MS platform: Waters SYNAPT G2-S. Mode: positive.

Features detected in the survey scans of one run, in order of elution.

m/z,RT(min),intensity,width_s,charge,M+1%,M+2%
112.895,5.76,1.7e2,11,-,-,-
780.148,5.78,4.6e2,27,-,-,-
258.278,5.78,3.8e2,5,-,-,-
194.154,5.78,3.0e2,15,-,-,-
194.116,5.80,5.3e2,28,-,-,-
474.461,5.82,2.1e2,11,-,-,-
422.474,5.83,2.8e2,10,-,-,-
522.592,5.83,2.3e2,12,-,-,-
332.953,5.83,2.1e2,9,-,-,-
247.164,5.85,1.9e2,27,-,-,-
571.595,5.87,1.8e2,14,-,-,-
615.395,5.88,2.4e2,6,-,-,-
280.097,5.88,2.4e2,10,-,-,-
315.080,5.88,2.1e2,20,-,-,-
101.071,5.92,3.4e2,4,-,-,-
536.165,5.96,3.3e2,6,-,-,-
176.874,5.96,3.2e2,10,-,-,-
503.105,5.96,2.1e2,25,-,-,-
803.243,5.96,1.7e2,69,-,-,-
182.189,5.98,4.8e2,32,-,-,-
763.216,5.98,3.2e2,30,1,60,-
643.252,5.98,2.4e2,6,-,-,-
429.084,5.98,2.0e2,26,-,-,-
112.112,6.00,4.2e2,22,-,-,-
413.262,6.00,2.4e2,9,-,-,-
258.276,6.02,3.6e2,6,1,30,-
488.505,6.02,2.7e2,15,-,-,-
346.345,6.02,2.4e2,12,-,-,-
689.191,6.02,1.8e2,17,-,-,-
516.539,6.03,3.9e2,13,-,-,-
242.280,6.03,2.8e2,13,-,-,-
149.023,6.03,2.5e2,11,-,-,-
170.081,6.03,1.9e2,7,-,-,-
408.361,6.03,1.8e2,10,-,-,-
223.106,6.05,3.5e2,3,-,-,-
782.145,6.05,2.0e2,6,-,-,-
762.197,6.05,1.9e2,14,-,-,-
681.486,6.05,1.9e2,22,-,-,-
500.478,6.07,2.7e2,20,-,-,-
139.122,6.07,1.8e2,55,-,-,-
165.113,6.08,2.6e2,17,-,-,-
327.381,6.08,2.0e2,16,-,-,-
230.140,6.08,1.8e2,14,-,-,-
374.337,6.08,1.7e2,11,-,-,-
258.279,6.10,4.1e2,6,-,-,-
150.112,6.10,3.5e2,8,-,-,-
460.475,6.10,3.5e2,11,-,-,-
401.215,6.10,3.4e2,12,-,-,-
376.355,6.10,3.4e2,20,-,-,-
542.566,6.10,2.5e2,15,-,-,-
446.131,6.10,2.1e2,6,-,-,-
615.402,6.10,2.0e2,13,-,-,-
310.167,6.10,2.0e2,14,-,-,-
217.103,6.12,4.2e2,26,-,-,-
373.183,6.12,2.7e2,6,-,-,-
474.464,6.12,2.3e2,20,-,-,-
637.298,6.14,1.9e2,15,-,-,-
280.094,6.14,1.8e2,17,-,-,-
530.526,6.15,3.4e2,17,-,-,-
241.154,6.15,2.2e2,26,-,-,-
112.895,6.15,1.8e2,20,-,-,-
751.227,6.15,1.7e2,35,-,-,-
261.131,6.17,2.5e2,6,-,-,-
281.049,6.19,4.8e2,17,-,-,-
182.192,6.19,3.4e2,7,-,-,-
226.179,6.19,3.1e2,36,-,-,-
275.104,6.19,2.5e2,33,-,-,-
298.149,6.19,2.0e2,14,-,-,-
164.091,6.22,2.2e2,35,-,-,-
182.081,6.22,2.0e2,5,-,-,-
502.499,6.22,2.0e2,13,-,-,-
166.107,6.22,1.9e2,11,-,-,-
352.216,6.22,1.8e2,20,-,-,-
355.065,6.23,3.6e2,8,-,-,-
724.334,6.23,3.5e2,16,-,-,-
269.302,6.25,5.3e2,17,-,-,-
836.246,6.25,3.7e2,17,-,-,-
810.371,6.25,3.4e2,9,-,-,-
570.595,6.25,3.2e2,12,-,-,-
186.073,6.25,2.5e2,7,-,-,-
534.252,6.27,1.7e2,13,-,-,-
528.508,6.28,2.9e2,26,-,-,-
638.296,6.28,2.6e2,23,-,-,-
209.168,6.28,2.2e2,7,-,-,-
240.231,6.30,3.0e2,31,-,-,-
374.376,6.30,1.8e2,11,-,-,-
729.287,6.32,2.1e2,25,-,-,-
573.190,6.32,2.1e2,13,-,-,-
613.176,6.34,2.9e2,14,-,-,-
253.047,6.34,2.0e2,5,-,-,-
312.361,6.35,3.0e2,19,-,-,-
209.172,6.35,2.7e2,24,-,-,-
356.069,6.35,1.8e2,29,-,-,-
424.199,6.35,1.8e2,10,-,-,-
187.125,6.35,1.8e2,28,-,-,-
100.075,6.35,1.7e2,8,-,-,-
230.139,6.37,3.6e2,5,-,-,-
125.106,6.37,2.3e2,5,-,-,-
831.301,6.39,2.7e2,28,-,-,-
366.406,6.39,2.6e2,35,-,-,-
170.080,6.39,2.0e2,31,-,-,-
129.138,6.40,4.4e2,13,-,-,-
810.363,6.40,3.2e2,9,-,-,-
681.493,6.40,1.9e2,6,-,-,-
241.274,6.42,4.2e2,11,-,-,-
118.086,6.42,2.6e2,29,-,-,-
332.355,6.42,2.4e2,12,-,-,-
800.238,6.44,4.4e2,7,-,-,-
389.393,6.44,3.8e2,24,-,-,-
408.357,6.44,1.8e2,19,-,-,-
381.079,6.46,2.3e2,10,-,-,-
802.241,6.46,2.3e2,39,-,-,-
326.378,6.48,4.9e2,14,-,-,-
392.244,6.48,3.2e2,13,-,-,-
281.089,6.48,2.5e2,25,-,-,-
780.158,6.48,2.1e2,15,-,-,-
689.191,6.48,1.9e2,6,-,-,-
144.101,6.50,3.6e2,6,-,-,-
706.126,6.50,2.2e2,12,-,-,-
265.116,6.50,1.8e2,16,-,-,-
332.931,6.52,2.9e2,6,-,-,-
280.096,6.52,2.5e2,18,-,-,-
472.449,6.52,2.0e2,16,-,-,-
182.080,6.52,1.7e2,16,-,-,-
401.212,6.54,3.2e2,14,-,-,-
286.309,6.54,2.7e2,15,-,-,-
402.096,6.54,2.1e2,24,-,-,-
253.154,6.55,4.1e2,4,-,-,-
255.134,6.55,3.0e2,6,-,-,-
129.101,6.55,2.0e2,25,-,-,-
534.253,6.55,2.0e2,15,-,-,-
199.179,6.55,1.8e2,7,-,-,-
799.250,6.57,4.0e2,11,-,-,-
319.125,6.57,3.7e2,6,-,-,-
294.171,6.57,3.2e2,12,-,-,-
339.228,6.57,2.5e2,5,-,-,-
299.105,6.57,2.2e2,11,-,-,-
196.877,6.57,2.0e2,47,-,-,-
537.163,6.59,2.3e2,7,-,-,-
439.171,6.60,4.7e2,21,1,30,-
182.189,6.60,4.5e2,17,-,-,-
104.070,6.60,3.8e2,4,-,-,-
837.245,6.60,2.3e2,8,-,-,-
408.359,6.60,2.0e2,9,-,-,-
140.001,6.60,1.7e2,19,-,-,-
126.055,6.62,3.3e2,20,-,-,-
376.356,6.62,3.1e2,21,-,-,-
138.054,6.62,3.0e2,21,-,-,-
315.083,6.62,2.9e2,18,-,-,-
615.400,6.62,2.5e2,15,-,-,-
166.108,6.62,2.0e2,6,-,-,-
125.070,6.62,2.0e2,12,-,-,-
190.119,6.62,1.9e2,5,-,-,-
209.153,6.62,1.7e2,18,-,-,-
529.513,6.62,1.7e2,39,-,-,-
348.324,6.64,3.8e2,52,-,-,-
335.340,6.64,3.4e2,14,-,-,-
570.594,6.64,3.1e2,17,1,40,-
837.230,6.64,3.1e2,31,-,-,-
836.250,6.64,2.5e2,11,-,-,-
418.240,6.64,1.9e2,28,-,-,-
327.200,6.64,1.9e2,4,-,-,-
688.203,6.66,3.5e2,16,-,-,-
724.332,6.66,3.3e2,10,-,-,-
488.506,6.66,2.8e2,23,-,-,-
745.265,6.66,2.0e2,46,-,-,-
149.024,6.66,2.0e2,16,-,-,-
522.595,6.67,2.1e2,15,-,-,-
782.138,6.67,2.1e2,10,-,-,-
403.410,6.67,1.8e2,34,-,-,-
810.381,6.67,1.7e2,11,-,-,-
836.224,6.69,4.4e2,9,-,-,-
150.112,6.69,3.7e2,21,-,-,-
781.141,6.69,2.3e2,16,-,-,-
375.097,6.71,4.0e2,6,-,-,-
156.148,6.71,3.0e2,14,-,-,-
339.225,6.71,2.3e2,11,-,-,-
472.448,6.71,2.2e2,12,1,40,-
538.161,6.71,2.1e2,20,-,-,-
573.188,6.72,2.1e2,23,-,-,-
542.559,6.72,1.9e2,21,-,-,-
471.179,6.72,1.8e2,15,-,-,-
173.080,6.72,1.8e2,24,-,-,-
261.129,6.72,1.8e2,16,-,-,-
475.467,6.72,1.7e2,10,-,-,-
230.154,6.75,3.2e2,7,-,-,-
181.170,6.75,2.4e2,8,-,-,-
516.541,6.77,2.9e2,8,-,-,-
176.103,6.77,2.4e2,9,-,-,-
474.464,6.79,3.3e2,15,-,-,-
170.080,6.79,2.0e2,23,-,-,-
233.077,6.79,1.8e2,16,-,-,-
724.336,6.80,2.7e2,10,-,-,-
705.128,6.80,2.7e2,36,-,-,-
422.469,6.80,2.5e2,20,-,-,-
570.587,6.80,2.5e2,11,-,-,-
613.171,6.80,2.2e2,8,-,-,-
199.190,6.82,2.0e2,29,-,-,-
729.290,6.82,1.9e2,22,-,-,-
811.374,6.82,1.8e2,13,-,-,-
132.101,6.82,1.7e2,13,-,-,-
724.327,6.84,2.0e2,15,-,-,-
149.023,6.84,2.0e2,8,-,-,-
707.127,6.84,1.9e2,18,-,-,-
182.191,6.86,3.4e2,9,-,-,-
401.215,6.86,2.7e2,11,-,-,-
186.073,6.86,1.7e2,23,-,-,-
160.108,6.89,3.3e2,4,-,-,-
530.534,6.89,1.9e2,7,-,-,-
528.508,6.91,3.4e2,11,-,-,-
176.874,6.91,3.0e2,5,-,-,-
389.397,6.91,2.9e2,12,-,-,-
446.131,6.91,1.7e2,22,-,-,-
780.146,6.92,3.6e2,29,-,-,-
345.153,6.92,2.1e2,30,-,-,-
332.306,6.92,1.8e2,11,-,-,-
182.081,6.96,2.1e2,14,-,-,-
643.250,6.96,1.7e2,12,-,-,-
363.372,6.98,3.2e2,12,-,-,-
781.137,6.99,2.0e2,8,-,-,-
500.483,6.99,2.0e2,10,-,-,-
530.527,7.02,2.4e2,7,-,-,-
375.101,7.02,2.3e2,14,-,-,-
247.164,7.04,2.9e2,14,-,-,-
118.086,7.04,2.4e2,19,-,-,-
439.169,7.06,5.0e2,11,-,-,-
176.126,7.06,3.6e2,4,-,-,-
429.086,7.06,2.6e2,13,-,-,-
226.180,7.07,3.3e2,4,-,-,-
341.016,7.07,3.0e2,21,-,-,-
186.074,7.07,2.7e2,7,-,-,-
294.170,7.07,1.8e2,15,-,-,-
423.200,7.09,5.1e2,11,-,-,-
831.295,7.09,2.1e2,11,-,-,-
199.192,7.09,2.1e2,8,-,-,-
363.166,7.11,1.7e2,12,-,-,-
150.111,7.12,3.6e2,12,-,-,-
199.178,7.12,2.1e2,10,-,-,-
310.166,7.12,2.0e2,14,-,-,-
101.059,7.14,4.8e2,5,-,-,-
392.244,7.14,2.6e2,39,-,-,-
837.222,7.14,2.1e2,21,-,-,-
146.117,7.16,3.3e2,5,-,-,-
530.522,7.16,2.8e2,12,-,-,-
376.355,7.16,2.8e2,64,-,-,-
182.080,7.16,2.2e2,6,-,-,-
503.104,7.16,1.9e2,40,-,-,-
542.564,7.16,1.9e2,8,-,-,-
487.153,7.18,2.2e2,13,-,-,-
552.261,7.18,1.7e2,7,-,-,-
402.096,7.19,2.8e2,20,-,-,-
763.215,7.23,4.2e2,9,-,-,-
537.161,7.23,2.7e2,14,-,-,-
534.250,7.23,2.6e2,12,-,-,-
265.116,7.23,2.0e2,5,-,-,-
502.492,7.23,1.9e2,28,-,-,-
408.359,7.23,1.7e2,39,-,-,-
209.152,7.23,1.7e2,23,-,-,-
132.100,7.23,1.7e2,14,-,-,-
836.245,7.24,3.3e2,10,-,-,-
136.061,7.24,2.9e2,28,-,-,-
368.423,7.24,2.8e2,25,-,-,-
474.463,7.24,2.4e2,18,-,-,-
745.258,7.24,2.2e2,5,-,-,-
171.150,7.26,4.2e2,9,-,-,-
230.139,7.26,3.2e2,29,-,-,-
779.137,7.26,2.3e2,7,-,-,-
227.110,7.26,1.9e2,53,-,-,-
104.106,7.29,3.3e2,4,-,-,-
688.186,7.29,2.9e2,15,-,-,-
294.174,7.29,2.6e2,10,-,-,-
745.268,7.29,2.2e2,18,-,-,-
281.090,7.29,2.1e2,9,-,-,-
327.380,7.29,1.8e2,9,-,-,-
365.103,7.31,4.4e2,10,-,-,-
170.092,7.31,3.1e2,8,-,-,-
801.241,7.31,3.0e2,63,-,-,-
335.338,7.31,2.2e2,15,-,-,-
488.509,7.31,2.2e2,9,-,-,-
573.191,7.32,2.5e2,24,-,-,-
837.236,7.34,3.8e2,20,-,-,-
275.104,7.34,3.4e2,18,-,-,-
242.282,7.34,2.7e2,24,-,-,-
129.101,7.34,2.4e2,9,-,-,-
688.196,7.36,4.6e2,15,-,-,-
170.128,7.36,3.4e2,19,-,-,-
189.121,7.36,2.8e2,4,-,-,-
424.199,7.36,2.7e2,16,-,-,-
254.101,7.36,2.6e2,10,-,-,-
152.057,7.36,2.0e2,17,-,-,-
729.288,7.36,2.0e2,8,-,-,-
199.190,7.36,1.9e2,10,-,-,-
333.103,7.38,2.0e2,8,-,-,-
194.153,7.41,3.4e2,19,-,-,-
129.138,7.41,3.0e2,37,-,-,-
359.121,7.41,2.9e2,17,-,-,-
801.231,7.41,2.4e2,9,-,-,-
181.169,7.43,3.0e2,6,-,-,-
528.513,7.43,2.4e2,13,-,-,-
199.180,7.43,2.3e2,8,-,-,-
745.258,7.44,2.4e2,13,-,-,-
725.338,7.44,1.9e2,14,-,-,-
207.032,7.44,1.8e2,17,-,-,-
502.497,7.44,1.7e2,7,-,-,-
389.397,7.46,2.5e2,38,-,-,-
500.482,7.46,2.3e2,18,-,-,-
552.256,7.46,1.9e2,11,-,-,-
363.162,7.46,1.8e2,14,-,-,-
126.090,7.48,3.1e2,5,-,-,-
341.013,7.48,2.4e2,19,-,-,-
154.086,7.48,2.3e2,4,-,-,-
172.096,7.50,4.5e2,8,-,-,-
130.086,7.50,3.8e2,11,-,-,-
376.099,7.50,2.0e2,22,-,-,-
449.204,7.50,1.9e2,8,-,-,-
415.035,7.51,2.6e2,35,-,-,-
149.024,7.51,2.5e2,49,-,-,-
345.153,7.51,2.0e2,14,-,-,-
266.158,7.53,5.0e2,8,-,-,-
831.296,7.53,3.4e2,9,1,26,-
800.250,7.53,2.8e2,11,-,-,-
781.151,7.53,2.3e2,19,-,-,-
118.086,7.53,2.1e2,47,-,-,-
355.067,7.56,4.9e2,59,-,-,-
488.506,7.56,2.3e2,8,-,-,-
552.262,7.56,2.0e2,8,-,-,-
169.133,7.58,5.0e2,8,-,-,-
551.627,7.58,3.6e2,8,-,-,-
724.333,7.58,3.6e2,13,-,-,-
613.181,7.58,3.1e2,8,-,-,-
165.113,7.58,2.3e2,13,-,-,-
392.245,7.58,2.3e2,16,-,-,-
528.509,7.59,3.8e2,7,-,-,-
643.252,7.59,2.5e2,17,-,-,-
258.278,7.61,4.9e2,16,-,-,-
375.099,7.61,4.6e2,11,-,-,-
487.153,7.61,3.4e2,21,-,-,-
573.195,7.61,3.0e2,9,1,40,-
166.107,7.61,1.8e2,12,-,-,-
571.596,7.61,1.7e2,8,-,-,-
335.340,7.63,2.1e2,36,-,-,-
304.059,7.63,1.8e2,12,-,-,-
799.243,7.64,5.0e2,27,-,-,-
401.118,7.64,4.5e2,7,-,-,-
446.134,7.64,3.8e2,5,-,-,-
236.148,7.64,3.5e2,28,-,-,-
706.323,7.64,2.3e2,7,-,-,-
429.237,7.64,2.2e2,8,-,-,-
429.086,7.64,2.2e2,25,-,-,-
557.218,7.64,2.2e2,13,-,-,-
418.241,7.64,1.9e2,16,-,-,-
815.332,7.64,1.8e2,26,-,-,-
810.374,7.66,3.9e2,24,-,-,-
729.290,7.66,2.8e2,5,-,-,-
611.190,7.66,2.4e2,11,-,-,-
394.439,7.66,2.4e2,7,-,-,-
363.370,7.66,2.3e2,11,-,-,-
537.164,7.66,2.0e2,25,-,-,-
310.167,7.66,1.9e2,27,-,-,-
139.122,7.66,1.7e2,16,-,-,-
327.378,7.68,2.0e2,14,-,-,-
424.197,7.68,1.8e2,8,-,-,-
439.170,7.70,4.7e2,47,-,-,-
281.087,7.70,2.7e2,6,-,-,-
449.199,7.70,2.1e2,14,-,-,-
522.592,7.70,1.9e2,23,-,-,-
802.242,7.70,1.9e2,25,-,-,-
556.440,7.70,1.8e2,19,-,-,-
280.094,7.70,1.7e2,14,-,-,-
209.153,7.71,2.1e2,13,-,-,-
252.108,7.71,2.0e2,16,-,-,-
332.352,7.71,1.7e2,8,-,-,-
615.397,7.71,1.7e2,24,-,-,-
304.175,7.73,2.2e2,10,-,-,-
173.079,7.73,2.1e2,20,-,-,-
764.216,7.73,2.0e2,18,-,-,-
352.212,7.73,2.0e2,50,-,-,-
800.239,7.75,2.6e2,21,-,-,-
333.058,7.75,2.2e2,10,-,-,-
146.164,7.76,3.7e2,8,-,-,-
269.300,7.76,3.6e2,11,-,-,-
528.512,7.76,3.0e2,5,-,-,-
281.045,7.76,2.6e2,12,-,-,-
573.190,7.78,2.8e2,22,-,-,-
363.368,7.78,2.4e2,7,-,-,-
415.031,7.80,2.9e2,17,-,-,-
534.253,7.83,2.3e2,14,-,-,-
269.302,7.84,3.4e2,20,-,-,-
304.059,7.84,2.0e2,26,-,-,-
551.635,7.84,1.9e2,11,-,-,-
277.103,7.84,1.7e2,11,-,-,-
111.091,7.88,3.9e2,12,-,-,-
836.222,7.88,3.6e2,10,-,-,-
688.205,7.88,2.6e2,8,-,-,-
199.180,7.88,1.8e2,4,-,-,-
536.160,7.90,4.2e2,7,1,34,-
281.087,7.90,2.8e2,15,-,-,-
729.284,7.90,2.0e2,27,-,-,-
500.478,7.90,1.8e2,16,-,-,-
745.264,7.91,3.0e2,10,-,-,-
